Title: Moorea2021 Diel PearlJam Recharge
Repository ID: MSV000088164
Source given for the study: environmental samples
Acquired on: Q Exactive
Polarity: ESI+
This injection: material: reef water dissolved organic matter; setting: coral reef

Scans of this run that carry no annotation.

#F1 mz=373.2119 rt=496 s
strong (>30%): 81.070 86.916 87.899 95.085 99.044 107.086 109.064 119.086 155.107 157.101 197.132 233.114 309.145 336.381 355.190
